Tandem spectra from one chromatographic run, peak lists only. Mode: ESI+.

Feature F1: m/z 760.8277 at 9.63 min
109.0593 = 43, 158.9629 = 189, 200.9530 = 182, 216.8737 = 54, 216.9204 = 347, 218.8896 = 80, 218.9117 = 190, 219.0623 = 64, 223.9523 = 42, 226.9100 = 118, 226.9496 = 1000, 270.9751 = 49, 294.9402 = 67, 319.0019 = 43, 336.9222 = 82, 352.8846 = 155, 353.9091 = 44, 362.8829 = 64, 362.9158 = 56, 418.9977 = 43, 420.8724 = 104, 430.9221 = 54, 488.8784 = 61, 623.5098 = 95, 689.4539 = 71, 689.5143 = 173, 690.5229 = 82, 710.5128 = 51

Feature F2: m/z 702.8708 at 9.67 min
158.9639 = 306, 184.0726 = 27, 226.9500 = 1000, 227.9495 = 73, 243.9405 = 29, 294.9308 = 34, 362.9326 = 122, 371.1718 = 27, 436.8484 = 21, 485.0731 = 20

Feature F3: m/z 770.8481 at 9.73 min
158.9597 = 181, 169.1207 = 29, 184.0572 = 24, 195.0090 = 39, 200.9127 = 24, 200.9491 = 47, 216.9252 = 27, 226.9507 = 1000, 227.9137 = 22, 227.9534 = 32, 228.9593 = 22, 260.9597 = 26, 270.9836 = 28, 294.9289 = 41, 362.9284 = 138, 364.8899 = 22, 410.8682 = 26, 427.8796 = 23, 430.9074 = 73, 441.0980 = 22, 504.8867 = 27, 519.3349 = 21, 640.8014 = 21, 727.4514 = 27

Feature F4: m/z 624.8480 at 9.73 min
158.9643 = 91, 200.9487 = 63, 216.9198 = 280, 218.9178 = 73, 226.9471 = 214, 267.9404 = 30, 289.9491 = 36, 290.9272 = 33, 311.2810 = 28, 312.2851 = 33, 340.3568 = 83, 352.9452 = 30, 371.9646 = 35, 393.9602 = 61, 413.9580 = 31, 475.9572 = 38, 475.9843 = 51, 477.9810 = 46, 478.9662 = 27, 539.9423 = 25, 540.0092 = 121, 558.0228 = 43, 559.0242 = 25, 621.9043 = 59, 622.0289 = 1000, 622.2245 = 27, 622.8904 = 30, 623.0393 = 142

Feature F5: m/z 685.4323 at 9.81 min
685.4330 = 1000

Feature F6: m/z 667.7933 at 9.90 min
134.9944 = 69, 158.9656 = 85, 190.0563 = 59, 190.9236 = 54, 200.9501 = 419, 216.9120 = 53, 226.9506 = 1000, 227.9568 = 87, 228.9518 = 66, 258.9148 = 53, 261.1197 = 55, 270.9736 = 171, 294.9254 = 63, 298.0349 = 78, 311.2941 = 192, 325.2237 = 57, 326.9044 = 72, 336.8869 = 67, 362.9276 = 152, 396.8893 = 56, 430.9017 = 96, 463.1829 = 68, 495.2684 = 82, 496.2651 = 54, 496.3028 = 52, 582.8519 = 51, 665.4370 = 83, 665.5028 = 223

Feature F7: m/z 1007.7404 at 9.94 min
134.9960 = 60, 158.9604 = 190, 200.9543 = 152, 216.9292 = 71, 226.9507 = 775, 270.9832 = 72, 294.9374 = 116, 349.2311 = 56, 352.8952 = 87, 362.9278 = 169, 393.1815 = 53, 404.9079 = 127, 417.1588 = 54, 430.8786 = 52, 430.9198 = 180, 462.8832 = 71, 463.1888 = 55, 464.8828 = 98, 472.9154 = 143, 599.9647 = 53, 600.8738 = 60, 624.8397 = 52, 685.4429 = 76, 686.4090 = 75, 881.7856 = 66, 882.7839 = 57, 1005.7411 = 59, 1007.7495 = 1000

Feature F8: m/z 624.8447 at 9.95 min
135.0011 = 27, 158.9425 = 26, 158.9637 = 65, 168.0037 = 26, 200.8943 = 25, 200.9519 = 66, 216.9245 = 100, 218.9196 = 58, 226.9471 = 245, 289.9587 = 25, 311.2728 = 30, 311.2957 = 59, 331.9515 = 26, 340.3574 = 27, 349.9805 = 38, 351.9302 = 26, 393.9371 = 31, 393.9814 = 29, 413.9799 = 58, 475.9706 = 37, 477.9423 = 23, 477.9915 = 25, 540.0080 = 83, 558.0242 = 32, 621.9130 = 76, 622.0327 = 1000, 622.9334 = 28, 623.0370 = 232

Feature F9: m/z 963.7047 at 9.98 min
158.8921 = 27, 200.9496 = 61, 202.9716 = 32, 216.9221 = 35, 226.9492 = 254, 228.9651 = 28, 244.9792 = 34, 270.9849 = 59, 294.9388 = 42, 299.1739 = 30, 310.2794 = 37, 352.8604 = 57, 352.8881 = 62, 362.9224 = 53, 420.8803 = 136, 430.9178 = 95, 472.9014 = 41, 490.8687 = 30, 556.8620 = 48, 588.8585 = 33, 685.3821 = 38, 685.4198 = 51, 800.2501 = 27, 961.7073 = 52, 963.7115 = 1000

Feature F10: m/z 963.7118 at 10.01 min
158.9634 = 159, 216.8940 = 57, 216.9235 = 115, 226.9509 = 507, 259.9170 = 46, 270.9839 = 50, 294.9255 = 53, 296.8990 = 49, 299.1692 = 76, 336.9311 = 52, 352.8491 = 71, 352.9095 = 118, 362.8995 = 72, 420.8692 = 75, 422.8629 = 48, 422.8973 = 79, 423.9381 = 53, 430.8601 = 52, 430.9214 = 100, 488.8661 = 60, 556.8781 = 57, 566.8762 = 53, 685.4118 = 45, 686.4413 = 66, 692.8262 = 48, 907.7651 = 45, 959.8077 = 48, 963.7155 = 1000

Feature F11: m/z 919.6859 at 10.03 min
134.9976 = 29, 158.9578 = 43, 159.9736 = 26, 200.9501 = 48, 216.9199 = 67, 226.9147 = 29, 226.9473 = 155, 378.9148 = 82, 430.9108 = 24, 510.8537 = 23, 636.8913 = 22, 848.7048 = 27, 855.7457 = 23, 917.6671 = 56, 919.6857 = 1000

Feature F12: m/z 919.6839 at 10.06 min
135.0009 = 72, 158.9596 = 69, 176.0557 = 46, 216.9196 = 49, 226.9494 = 274, 227.9621 = 49, 244.9635 = 45, 270.9852 = 73, 294.9384 = 68, 362.9232 = 44, 378.9112 = 122, 420.8564 = 45, 420.8997 = 47, 430.9033 = 73, 524.8017 = 48, 634.8847 = 58, 855.7333 = 96, 917.6544 = 62, 919.6832 = 1000

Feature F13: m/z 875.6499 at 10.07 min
135.0048 = 33, 158.9621 = 39, 198.9665 = 25, 200.9494 = 104, 216.9172 = 26, 226.9477 = 170, 265.9647 = 25, 270.9154 = 33, 270.9611 = 73, 333.9496 = 27, 336.9208 = 35, 338.8989 = 30, 342.8923 = 26, 400.8210 = 32, 404.9120 = 29, 420.8539 = 29, 430.9135 = 40, 562.8883 = 28, 566.9373 = 25, 595.4191 = 25, 873.6360 = 41, 875.6534 = 1000

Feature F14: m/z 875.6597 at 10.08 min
135.0015 = 126, 158.9592 = 48, 200.9182 = 33, 200.9543 = 66, 226.9504 = 168, 243.9302 = 27, 270.9687 = 52, 294.9120 = 31, 336.9280 = 37, 362.9277 = 31, 368.8840 = 47, 410.8583 = 28, 430.9112 = 27, 432.9212 = 33, 464.9107 = 31, 694.4771 = 27, 808.4762 = 67, 809.5024 = 32, 873.6367 = 60, 875.6614 = 1000

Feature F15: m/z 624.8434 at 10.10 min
158.9641 = 154, 200.9453 = 69, 216.9211 = 272, 218.8987 = 31, 218.9221 = 66, 226.9506 = 226, 227.9474 = 33, 288.9220 = 30, 289.9504 = 29, 311.2940 = 39, 340.3553 = 51, 351.9554 = 53, 393.9558 = 46, 413.9808 = 38, 415.9805 = 27, 455.9919 = 37, 477.9667 = 54, 478.9810 = 30, 539.9371 = 27, 539.9991 = 158, 541.0077 = 36, 557.9844 = 52, 558.0227 = 49, 621.7792 = 27, 622.0281 = 1000, 622.9340 = 27, 622.9994 = 94, 623.0291 = 131

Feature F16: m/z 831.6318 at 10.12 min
158.9601 = 62, 184.0706 = 48, 200.9541 = 114, 216.9095 = 113, 218.9130 = 47, 226.8966 = 53, 226.9516 = 692, 244.9722 = 37, 270.9800 = 63, 286.9498 = 38, 294.9271 = 53, 294.9448 = 44, 350.0593 = 36, 352.8953 = 143, 362.9222 = 66, 420.8781 = 70, 422.8755 = 57, 430.8949 = 46, 430.9203 = 48, 512.2040 = 38, 769.3138 = 39, 831.6369 = 1000

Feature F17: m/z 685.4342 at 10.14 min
135.0037 = 26, 200.9426 = 16, 216.9238 = 31, 226.9512 = 81, 304.9823 = 19, 505.3184 = 15, 619.5233 = 17, 685.4365 = 1000

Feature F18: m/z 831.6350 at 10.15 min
158.9643 = 55, 163.0193 = 52, 184.0737 = 185, 200.9476 = 166, 216.9229 = 295, 218.9175 = 94, 226.9512 = 836, 240.1766 = 52, 270.9778 = 131, 285.0656 = 52, 301.1389 = 52, 336.9140 = 57, 352.8976 = 142, 353.0285 = 67, 353.9017 = 52, 362.9189 = 157, 364.9219 = 67, 420.8385 = 72, 420.8908 = 130, 422.8852 = 102, 430.9234 = 66, 472.8882 = 57, 488.8710 = 57, 652.5992 = 72, 693.5561 = 62, 776.5919 = 83, 829.6122 = 52, 831.6309 = 1000

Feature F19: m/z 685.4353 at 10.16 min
158.9645 = 38, 200.9481 = 48, 216.9205 = 66, 218.9209 = 62, 226.9462 = 88, 243.9478 = 21, 275.8997 = 20, 344.8737 = 20, 347.9542 = 20, 352.8945 = 39, 362.9626 = 22, 389.2567 = 19, 520.2717 = 19, 685.4310 = 1000

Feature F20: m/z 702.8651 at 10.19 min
158.9611 = 218, 197.9720 = 16, 200.9320 = 41, 216.9239 = 20, 226.8850 = 30, 226.9493 = 1000, 227.9487 = 41, 294.9360 = 54, 295.9310 = 17, 296.9470 = 19, 362.9267 = 134, 430.9143 = 31, 431.7980 = 16, 450.9410 = 19

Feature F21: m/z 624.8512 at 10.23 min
125.9858 = 57, 148.9328 = 25, 158.9609 = 118, 162.0511 = 28, 200.9514 = 87, 216.9243 = 177, 217.8786 = 24, 218.9218 = 42, 226.9519 = 214, 288.9363 = 32, 311.2907 = 52, 312.2891 = 25, 340.3530 = 34, 352.9381 = 24, 391.9688 = 28, 393.9766 = 48, 395.9419 = 33, 413.9774 = 62, 416.9866 = 27, 455.9990 = 35, 477.9798 = 48, 540.0104 = 153, 558.0178 = 47, 621.8564 = 30, 621.9077 = 65, 622.0305 = 1000, 622.9633 = 42, 623.0332 = 113

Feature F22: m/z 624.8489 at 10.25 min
148.9339 = 30, 158.9645 = 135, 162.0508 = 30, 200.9521 = 128, 216.9227 = 279, 218.9197 = 43, 226.9093 = 34, 226.9468 = 258, 227.9265 = 48, 267.9534 = 53, 290.9146 = 41, 309.9473 = 28, 311.2920 = 32, 331.9429 = 51, 340.3582 = 93, 354.9855 = 31, 393.9770 = 52, 413.9821 = 32, 455.9629 = 44, 457.9845 = 48, 475.9549 = 39, 477.9875 = 107, 539.9276 = 38, 540.0025 = 168, 558.0089 = 71, 621.8839 = 37, 622.0326 = 1000, 623.0327 = 112

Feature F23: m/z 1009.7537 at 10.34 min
158.9610 = 177, 216.9295 = 75, 226.9506 = 654, 227.9563 = 69, 270.9684 = 65, 294.9364 = 93, 336.9275 = 60, 362.8981 = 117, 362.9282 = 194, 430.9003 = 121, 498.8917 = 55, 526.9939 = 44, 530.8606 = 60, 532.9128 = 55, 566.8625 = 50, 594.9687 = 44, 668.8623 = 44, 810.4987 = 55, 882.7698 = 68, 1005.2416 = 49, 1009.7552 = 1000

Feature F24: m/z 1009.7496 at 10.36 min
158.9658 = 198, 200.9514 = 149, 216.9048 = 62, 226.9060 = 79, 226.9488 = 686, 227.9507 = 82, 269.9927 = 62, 270.9731 = 104, 294.9348 = 287, 324.9113 = 57, 336.9171 = 114, 352.9004 = 58, 362.9243 = 129, 364.9360 = 62, 378.9100 = 52, 394.8696 = 88, 397.9161 = 63, 430.9103 = 106, 462.8754 = 53, 464.9154 = 57, 498.9180 = 64, 605.5642 = 51, 626.5364 = 56, 626.8487 = 57, 808.4756 = 55, 881.7434 = 73, 884.7282 = 56, 1009.7581 = 1000

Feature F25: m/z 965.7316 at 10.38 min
158.9610 = 86, 200.9539 = 64, 216.9189 = 186, 218.9173 = 60, 220.1437 = 44, 226.9136 = 81, 226.9531 = 355, 243.0259 = 37, 282.9858 = 37, 294.9422 = 68, 300.1898 = 43, 320.8665 = 40, 352.8975 = 173, 362.9266 = 170, 404.8905 = 46, 420.8831 = 154, 422.8936 = 65, 430.8996 = 85, 557.8925 = 45, 692.8388 = 49, 694.7886 = 37, 907.7772 = 41, 965.7245 = 1000

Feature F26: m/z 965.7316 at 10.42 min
107.9674 = 78, 158.9649 = 153, 162.0466 = 55, 200.9511 = 78, 204.1472 = 49, 216.9209 = 196, 218.9294 = 91, 226.9460 = 668, 294.9372 = 76, 352.8774 = 51, 352.9007 = 98, 362.8955 = 83, 362.9260 = 192, 420.8723 = 198, 421.9014 = 84, 422.8835 = 89, 423.9004 = 57, 430.9175 = 156, 488.8691 = 118, 490.9250 = 50, 536.9561 = 55, 556.8595 = 55, 694.9595 = 51, 965.7264 = 1000

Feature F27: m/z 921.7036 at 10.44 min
135.0000 = 36, 158.9674 = 54, 200.9600 = 36, 206.1363 = 24, 226.9506 = 286, 242.9381 = 34, 243.9180 = 25, 243.9444 = 51, 244.9761 = 46, 270.9802 = 61, 312.0365 = 38, 314.9890 = 23, 336.9172 = 43, 352.8867 = 30, 362.9176 = 25, 380.9101 = 23, 430.8873 = 52, 430.9207 = 41, 442.9321 = 30, 446.9068 = 25, 784.4888 = 25, 855.7254 = 40, 855.7927 = 28, 857.7406 = 28, 918.5574 = 37, 921.7056 = 1000

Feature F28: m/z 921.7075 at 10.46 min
134.9971 = 51, 158.9234 = 31, 158.9610 = 54, 200.9466 = 38, 216.9113 = 44, 226.9513 = 288, 242.9413 = 30, 243.9388 = 34, 244.9779 = 33, 270.9749 = 36, 310.9229 = 93, 311.9280 = 54, 313.2654 = 30, 336.9218 = 39, 362.9299 = 62, 363.3260 = 30, 378.9137 = 44, 380.9587 = 30, 404.8327 = 31, 430.8578 = 30, 430.9225 = 59, 447.8737 = 34, 498.9036 = 29, 638.9316 = 30, 784.5538 = 31, 855.7340 = 62, 856.7535 = 74, 921.7011 = 1000

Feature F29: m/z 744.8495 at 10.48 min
135.0019 = 285, 147.9883 = 57, 158.8981 = 49, 158.9644 = 60, 200.9006 = 68, 200.9521 = 1000, 226.9539 = 265, 269.9892 = 58, 270.9708 = 262, 271.9767 = 51, 332.9746 = 47, 336.9256 = 373, 338.9308 = 50, 362.9152 = 55, 404.9142 = 69, 470.9650 = 45, 474.9453 = 47

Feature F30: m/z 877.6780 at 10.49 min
134.9974 = 59, 158.9660 = 61, 200.9101 = 29, 200.9471 = 212, 213.9189 = 31, 216.9216 = 64, 226.9537 = 198, 238.9023 = 29, 265.9584 = 35, 268.9393 = 40, 270.9355 = 53, 270.9797 = 91, 273.7166 = 30, 336.9231 = 109, 362.9237 = 52, 404.8858 = 49, 430.8592 = 31, 431.9182 = 30, 437.1883 = 36, 464.8998 = 31, 472.8916 = 39, 540.8759 = 29, 556.8491 = 34, 809.5124 = 36, 877.6760 = 1000

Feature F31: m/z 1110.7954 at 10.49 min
134.9955 = 59, 136.9854 = 58, 158.9656 = 256, 226.9516 = 1000, 227.9557 = 153, 270.9685 = 84, 336.9238 = 83, 353.8784 = 55, 362.9159 = 210, 420.8978 = 47, 430.8239 = 77, 430.9141 = 476, 474.9174 = 54, 498.8388 = 52, 498.9053 = 324, 566.8810 = 240, 603.5246 = 55, 634.8502 = 110, 634.8851 = 99, 702.7608 = 51, 702.8644 = 90, 836.6664 = 65, 852.5603 = 46, 858.6760 = 47

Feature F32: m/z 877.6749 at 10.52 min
158.9628 = 63, 162.0504 = 31, 176.0611 = 28, 200.9494 = 245, 202.0080 = 26, 216.9172 = 83, 226.9390 = 58, 226.9550 = 74, 265.9609 = 26, 270.9802 = 72, 294.9134 = 31, 336.9247 = 100, 362.9036 = 67, 404.9142 = 114, 430.9226 = 30, 540.8885 = 30, 599.5040 = 30, 624.8450 = 27, 808.4583 = 34, 808.4980 = 51, 809.4877 = 28, 877.6765 = 1000

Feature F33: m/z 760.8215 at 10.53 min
134.9999 = 99, 158.9701 = 114, 176.0683 = 54, 200.9517 = 310, 216.8993 = 133, 216.9219 = 333, 218.9221 = 69, 226.9486 = 1000, 227.9546 = 104, 244.9906 = 66, 270.9787 = 67, 284.9196 = 81, 286.0402 = 61, 294.9413 = 96, 336.9157 = 55, 352.8979 = 171, 354.8842 = 159, 362.9319 = 179, 381.3758 = 54, 420.8910 = 135, 421.2342 = 60, 422.8883 = 116, 430.9004 = 92, 621.4509 = 63

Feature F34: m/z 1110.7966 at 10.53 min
134.9920 = 102, 158.9658 = 371, 216.9245 = 69, 226.9503 = 1000, 270.9733 = 76, 294.9441 = 112, 298.0128 = 62, 352.8743 = 62, 362.9265 = 366, 363.9381 = 57, 430.8028 = 74, 430.9183 = 465, 440.9707 = 70, 472.8903 = 57, 490.8879 = 56, 498.9034 = 307, 566.8520 = 143, 566.8856 = 223, 567.8692 = 83, 634.8159 = 67, 634.8895 = 184, 636.8641 = 70, 702.8585 = 84, 734.8256 = 80, 736.2984 = 55, 770.8808 = 90, 882.7938 = 80, 902.9018 = 63

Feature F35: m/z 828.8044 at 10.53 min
158.9608 = 121, 184.0634 = 59, 200.9423 = 92, 216.9208 = 240, 218.9161 = 75, 226.8866 = 123, 226.9514 = 1000, 227.9543 = 120, 239.0846 = 41, 270.9794 = 64, 284.9110 = 103, 294.9453 = 63, 336.9346 = 41, 352.8606 = 41, 352.8971 = 123, 354.8944 = 66, 362.9256 = 167, 420.8802 = 131, 430.9206 = 49, 437.1962 = 44, 488.8908 = 75, 490.8621 = 41

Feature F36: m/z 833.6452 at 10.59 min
134.9995 = 50, 158.9575 = 127, 200.9510 = 69, 216.9201 = 111, 218.9228 = 100, 219.9168 = 58, 226.9473 = 478, 243.9414 = 71, 270.9619 = 53, 294.9470 = 82, 312.2609 = 52, 362.9294 = 185, 373.2170 = 50, 430.9073 = 82, 776.5884 = 77, 777.5869 = 59, 833.6520 = 1000

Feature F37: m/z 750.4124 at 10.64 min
134.9757 = 19, 158.9642 = 56, 200.9442 = 39, 216.9066 = 26, 216.9261 = 24, 226.9541 = 130, 270.9758 = 45, 271.9736 = 20, 276.9388 = 23, 294.9344 = 22, 352.9391 = 17, 354.8929 = 18, 616.5768 = 22, 693.2881 = 22, 693.3530 = 21, 694.2273 = 19, 709.1704 = 20, 709.2557 = 67, 709.3818 = 1000, 710.2310 = 21, 710.2909 = 75, 710.3871 = 484, 711.1630 = 22, 711.3785 = 589, 712.3162 = 35, 712.3766 = 133, 713.3754 = 26, 750.4225 = 47

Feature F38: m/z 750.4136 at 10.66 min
135.0024 = 134, 158.9611 = 99, 184.0189 = 21, 200.9511 = 48, 216.9242 = 81, 226.9526 = 132, 237.1514 = 26, 250.1735 = 22, 268.9495 = 21, 270.9786 = 44, 276.9431 = 23, 294.9395 = 22, 342.8617 = 27, 347.0302 = 22, 352.8928 = 28, 406.9577 = 41, 693.3501 = 29, 709.1498 = 35, 709.2499 = 71, 709.3800 = 1000, 710.1966 = 25, 710.3839 = 542, 711.2478 = 38, 711.3887 = 521, 712.2736 = 26, 712.3793 = 168, 713.3720 = 25, 713.4078 = 33

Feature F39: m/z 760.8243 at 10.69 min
158.9400 = 57, 158.9691 = 209, 163.9965 = 63, 200.9445 = 145, 216.9202 = 189, 218.9203 = 142, 226.8891 = 78, 226.9535 = 1000, 228.9579 = 60, 252.9841 = 56, 270.9704 = 74, 284.8629 = 53, 284.9700 = 52, 286.0408 = 68, 294.9288 = 74, 336.9034 = 71, 352.8992 = 211, 354.8963 = 72, 362.9196 = 147, 420.8697 = 114, 430.8964 = 71, 489.9944 = 57, 540.8957 = 67, 623.5040 = 59

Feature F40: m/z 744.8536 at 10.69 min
133.0968 = 58, 135.0028 = 284, 158.9650 = 121, 174.9499 = 68, 200.9468 = 1000, 226.9019 = 55, 226.9495 = 398, 227.9534 = 60, 268.9335 = 70, 270.9786 = 430, 273.1693 = 54, 316.0125 = 52, 336.8587 = 59, 336.9259 = 276, 404.9113 = 120, 406.9486 = 52, 472.9084 = 55, 474.9478 = 58

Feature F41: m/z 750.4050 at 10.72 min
134.0066 = 66, 140.9730 = 46, 158.9436 = 82, 158.9639 = 109, 200.9517 = 117, 216.9238 = 71, 226.9483 = 318, 227.9421 = 57, 244.9775 = 57, 270.9729 = 161, 273.1538 = 59, 324.8928 = 70, 362.8841 = 54, 695.3514 = 62, 709.2107 = 51, 709.2681 = 157, 709.3799 = 1000, 710.2447 = 60, 710.3864 = 512, 711.3796 = 543, 712.3746 = 154, 713.3802 = 73, 714.3818 = 47, 746.6039 = 61

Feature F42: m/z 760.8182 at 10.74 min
101.0685 = 49, 107.9690 = 64, 135.0009 = 55, 158.9569 = 143, 187.9955 = 50, 200.9532 = 176, 216.9232 = 497, 218.9145 = 158, 226.9517 = 1000, 244.9772 = 49, 270.9694 = 50, 294.9329 = 72, 336.9266 = 120, 352.8922 = 83, 354.8890 = 66, 357.1672 = 49, 362.9161 = 53, 374.1911 = 52, 420.8850 = 78

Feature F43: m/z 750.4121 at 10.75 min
135.0089 = 69, 158.9655 = 124, 200.9516 = 78, 216.9247 = 163, 226.9510 = 336, 243.9404 = 65, 270.9753 = 225, 320.2253 = 53, 709.3148 = 321, 709.3802 = 1000, 710.3887 = 415, 711.1824 = 56, 711.3677 = 337, 712.3583 = 95, 712.4164 = 139

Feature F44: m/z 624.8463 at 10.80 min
135.0031 = 40, 158.9644 = 122, 200.9465 = 46, 204.9740 = 39, 212.9055 = 38, 216.9199 = 290, 216.9486 = 32, 218.9072 = 85, 226.9032 = 34, 226.9520 = 285, 227.9468 = 33, 291.9186 = 37, 308.9272 = 31, 311.2957 = 40, 340.3553 = 36, 351.1337 = 31, 373.9629 = 31, 455.9898 = 81, 458.9947 = 43, 475.9916 = 106, 477.9846 = 92, 498.9360 = 33, 539.9178 = 35, 540.0084 = 138, 557.9816 = 33, 558.0308 = 92, 622.0256 = 1000, 623.0269 = 299

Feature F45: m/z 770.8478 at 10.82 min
158.9293 = 23, 158.9613 = 181, 159.9623 = 18, 184.0838 = 10, 200.9603 = 15, 226.9494 = 1000, 227.9382 = 22, 228.9554 = 10, 235.8952 = 12, 270.9744 = 12, 293.0069 = 13, 294.9018 = 25, 294.9370 = 85, 295.9454 = 19, 298.0243 = 17, 336.9222 = 21, 340.0303 = 12, 356.9928 = 10, 362.9181 = 175, 366.8865 = 10, 430.9133 = 65, 498.8062 = 15, 577.5408 = 12

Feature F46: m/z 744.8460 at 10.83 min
134.0148 = 59, 134.9994 = 191, 158.9653 = 173, 200.9049 = 89, 200.9482 = 1000, 204.0418 = 59, 226.9021 = 72, 226.9536 = 461, 244.9312 = 55, 265.9653 = 63, 270.9715 = 578, 294.9409 = 89, 336.9240 = 361, 378.9179 = 59, 404.9084 = 182, 472.8987 = 58, 632.2156 = 57

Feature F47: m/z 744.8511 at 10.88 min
133.9987 = 46, 135.0018 = 85, 158.9667 = 148, 200.9503 = 1000, 201.9606 = 45, 226.9521 = 336, 227.9560 = 50, 270.9718 = 270, 276.9534 = 46, 308.9602 = 45, 336.9002 = 104, 336.9254 = 226, 362.9105 = 54, 619.5396 = 43, 741.5824 = 46

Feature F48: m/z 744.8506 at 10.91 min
134.9968 = 96, 158.9630 = 180, 200.9521 = 1000, 201.9609 = 64, 226.9097 = 78, 226.9465 = 329, 269.9930 = 54, 270.9062 = 56, 270.9311 = 75, 270.9784 = 476, 336.9245 = 347, 338.9742 = 72, 362.9220 = 53, 363.1819 = 50, 378.8874 = 64, 404.9272 = 56

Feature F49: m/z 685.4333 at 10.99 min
158.9664 = 95, 218.9206 = 68, 226.9489 = 252, 685.4297 = 1000

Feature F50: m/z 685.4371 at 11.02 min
158.9673 = 139, 226.9462 = 128, 233.9825 = 63, 243.9444 = 56, 280.8729 = 50, 287.9881 = 51, 336.9177 = 69, 362.9404 = 52, 473.1821 = 51, 685.4308 = 1000

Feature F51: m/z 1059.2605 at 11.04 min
135.0045 = 57, 158.9608 = 164, 167.0619 = 81, 200.9509 = 73, 226.9540 = 629, 239.0903 = 76, 299.0624 = 101, 300.0501 = 89, 324.8970 = 57, 355.0756 = 71, 356.0661 = 111, 357.0701 = 89, 359.0167 = 64, 362.9154 = 142, 379.9053 = 73, 429.0932 = 77, 430.0857 = 67, 430.9065 = 99, 447.9019 = 89, 498.8926 = 87, 505.1129 = 89, 515.9009 = 95, 516.9277 = 79, 583.8832 = 65, 634.8761 = 69, 881.7455 = 57, 882.7667 = 67, 1059.2543 = 1000

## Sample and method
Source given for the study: animalia
Instrument: maXis
Preparation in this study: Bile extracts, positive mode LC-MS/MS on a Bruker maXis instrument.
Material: bile
Method: positive mode LC-MS/MS, maXis
Dataset: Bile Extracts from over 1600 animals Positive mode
